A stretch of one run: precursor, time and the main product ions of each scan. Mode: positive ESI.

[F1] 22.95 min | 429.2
359.0  100, 358.3  16, 343.1  3, 341.1  19

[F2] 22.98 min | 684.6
445.2  2, 429.3  100, 358.9  47, 355.2  19, 342.9  2, 341.1  11, 325.2  4, 285.1  2, 269.1  4

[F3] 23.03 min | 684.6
445.2  2, 429.3  100, 358.9  44, 355.3  20, 343.1  2, 341.2  11, 325.2  4, 269.1  3

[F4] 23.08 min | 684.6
445.1  2, 429.3  100, 359.1  35, 358.4  10, 355.3  19, 341.2  10, 325.2  5, 285.1  2, 269.1  3

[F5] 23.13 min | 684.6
429.2  100, 358.9  48, 355.2  22, 342.9  3, 341.2  10, 325.1  5, 285.1  3, 269.0  3

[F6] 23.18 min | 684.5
445.2  3, 429.3  100, 358.9  48, 355.2  20, 343.0  3, 341.2  10, 325.2  5, 285.1  2, 269.0  3

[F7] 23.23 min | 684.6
445.2  2, 429.2  100, 358.9  41, 358.3  5, 355.2  18, 341.2  10, 325.2  5, 285.2  3, 269.1  3

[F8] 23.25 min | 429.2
359.0  100, 358.4  22, 343.2  3, 341.1  22

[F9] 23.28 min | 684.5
429.2  100, 358.9  43, 358.2  4, 355.3  22, 341.2  10, 325.2  5, 269.1  3

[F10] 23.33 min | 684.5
429.2  100, 358.9  45, 355.2  19, 342.9  3, 341.1  9, 325.2  4, 269.2  3

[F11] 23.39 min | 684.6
445.1  2, 429.2  100, 359.0  40, 358.4  5, 355.2  22, 341.2  9, 325.1  6, 299.0  2, 285.1  2, 269.1  3

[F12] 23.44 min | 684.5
429.3  100, 359.1  40, 358.5  10, 355.2  24, 341.1  9, 325.1  6, 285.0  3, 269.1  3

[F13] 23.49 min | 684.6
445.3  2, 429.3  100, 358.9  44, 355.2  21, 341.2  10, 325.1  4, 285.1  2, 269.0  3

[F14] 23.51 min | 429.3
359.1  100, 358.5  31, 343.1  3, 341.1  27

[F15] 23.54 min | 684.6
445.2  3, 429.2  100, 359.1  40, 358.4  8, 355.3  20, 341.2  10, 325.2  5, 269.0  3

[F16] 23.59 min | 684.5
429.2  100, 358.9  46, 355.2  20, 341.1  11, 325.2  6, 269.0  3

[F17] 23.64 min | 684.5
667.0  3, 429.3  100, 358.8  51, 355.2  21, 343.1  3, 341.1  10, 325.1  4, 269.1  3

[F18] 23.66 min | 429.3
359.0  100, 358.3  13, 343.0  4, 341.1  18

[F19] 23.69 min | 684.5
667.0  3, 429.3  100, 359.0  44, 358.3  6, 355.2  20, 343.0  2, 341.2  11, 325.2  5, 285.1  2, 269.1  3

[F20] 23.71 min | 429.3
359.0  100, 358.4  17, 343.1  4, 341.2  20

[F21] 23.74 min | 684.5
667.0  2, 429.3  100, 359.1  37, 358.4  5, 355.2  20, 341.2  8, 325.2  4, 285.2  2, 269.1  3

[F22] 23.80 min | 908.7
593.3  3, 521.1  5, 519.3  19, 503.3  13, 445.2  78, 431.3  34, 430.3  28, 429.2  100, 415.2  8, 371.2  64, 361.1  10, 359.9  10, 358.9  84, 357.2  15, 356.2  14, 355.2  86, 345.1  7, 343.2  5, 342.5  8, 341.2  20, 327.2  7, 326.3  5, 325.1  37, 298.9  36, 297.0  5, 285.0  6, 281.1  18, 269.0  3

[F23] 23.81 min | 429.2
359.1  100, 358.4  19, 343.1  3, 341.2  27

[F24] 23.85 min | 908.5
728.3  5, 521.0  5, 519.3  16, 503.2  16, 445.3  68, 431.3  26, 430.3  45, 429.2  100, 415.2  7, 371.2  61, 360.9  9, 359.9  13, 358.9  72, 357.3  8, 356.3  21, 355.2  88, 345.1  6, 343.1  10, 342.2  6, 341.2  18, 327.2  5, 326.1  7, 325.1  37, 298.9  36, 285.0  12, 283.1  6, 281.2  14, 269.2  4

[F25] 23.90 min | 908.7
521.0  6, 519.2  25, 503.3  14, 447.1  6, 445.2  96, 431.3  29, 430.3  20, 429.2  100, 415.3  10, 371.2  79, 361.0  6, 360.1  9, 358.9  84, 357.2  10, 356.3  6, 355.2  97, 345.0  9, 343.2  10, 341.3  16, 327.2  7, 326.2  5, 325.2  41, 299.0  46, 297.1  8, 285.1  9, 283.0  7, 281.2  17, 269.1  6

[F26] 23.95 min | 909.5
520.3  9, 519.2  22, 503.2  14, 446.3  15, 445.2  80, 432.4  10, 431.2  44, 430.2  39, 429.3  100, 372.2  10, 371.2  71, 360.9  13, 360.0  16, 359.0  69, 358.4  11, 357.2  18, 356.2  24, 355.2  92, 344.6  7, 343.1  8, 342.3  7, 341.1  18, 326.1  11, 325.1  41, 300.0  8, 299.0  42, 285.1  8, 281.2  17

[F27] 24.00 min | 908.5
728.3  5, 519.3  14, 503.3  9, 445.2  45, 431.3  29, 430.3  45, 429.3  100, 415.4  3, 371.2  37, 370.6  4, 360.9  7, 360.0  14, 358.9  63, 357.3  12, 356.2  21, 355.2  77, 345.1  8, 343.0  10, 342.2  6, 341.2  17, 327.1  6, 326.1  7, 325.2  28, 300.1  3, 298.9  27, 285.1  7, 283.2  3, 281.1  11

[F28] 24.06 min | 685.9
668.0  7, 549.0  2, 431.3  26, 430.3  100, 429.3  70, 360.9  12, 360.0  35, 359.0  49, 357.2  7, 356.2  21, 355.2  15, 343.2  4, 342.1  7, 341.2  8, 326.1  3, 325.0  5, 285.2  3, 269.1  5

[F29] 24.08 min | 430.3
359.9  100, 359.1  36, 358.4  7, 344.2  3, 342.2  21, 341.1  5

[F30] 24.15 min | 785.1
766.9  12, 759.1  4, 751.4  10, 741.9  19, 739.0  4, 727.5  5, 725.8  11, 717.2  10, 649.1  37, 633.8  5, 608.7  4, 599.8  100, 596.3  3, 581.6  5, 553.1  4, 549.0  10, 543.8  4, 524.7  12, 522.8  21, 522.2  5, 505.7  8, 504.6  23, 502.8  20, 457.8  6, 439.6  26, 430.5  4, 423.7  5, 370.4  5

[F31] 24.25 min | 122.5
122.3  7, 110.6  100, 110.0  19, 101.9  98

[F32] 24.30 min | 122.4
122.3  8, 110.8  84, 110.2  34, 101.9  100

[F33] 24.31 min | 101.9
101.9  4, 99.2  58, 90.3  100, 81.4  4

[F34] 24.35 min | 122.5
122.3  6, 110.7  93, 110.1  22, 101.9  100

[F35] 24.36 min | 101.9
101.9  6, 99.2  59, 90.3  100, 81.4  7

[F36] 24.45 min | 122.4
122.3  6, 110.7  100, 110.0  17, 101.9  96

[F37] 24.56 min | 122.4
122.3  6, 110.8  95, 110.1  27, 101.9  100

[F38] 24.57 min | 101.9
101.9  3, 99.2  52, 90.3  100, 81.4  3

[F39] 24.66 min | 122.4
122.2  5, 110.6  100, 109.9  11, 101.8  93

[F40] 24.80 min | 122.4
122.2  5, 110.6  99, 110.0  20, 101.8  100

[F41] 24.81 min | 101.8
102.0  4, 99.2  51, 90.3  100, 81.4  4

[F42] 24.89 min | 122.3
122.1  10, 110.6  100, 110.0  20, 103.9  4, 101.9  97, 80.8  2

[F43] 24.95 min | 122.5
122.3  6, 110.8  85, 110.2  36, 101.9  100

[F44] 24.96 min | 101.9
101.9  4, 99.2  62, 90.3  100, 81.4  3

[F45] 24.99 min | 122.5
122.2  5, 110.6  100, 109.9  14, 101.8  96

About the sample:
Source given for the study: Cudrania tricuspidata
Dataset: Cudrania Other Instrument
Keywords: Cudrania
Repository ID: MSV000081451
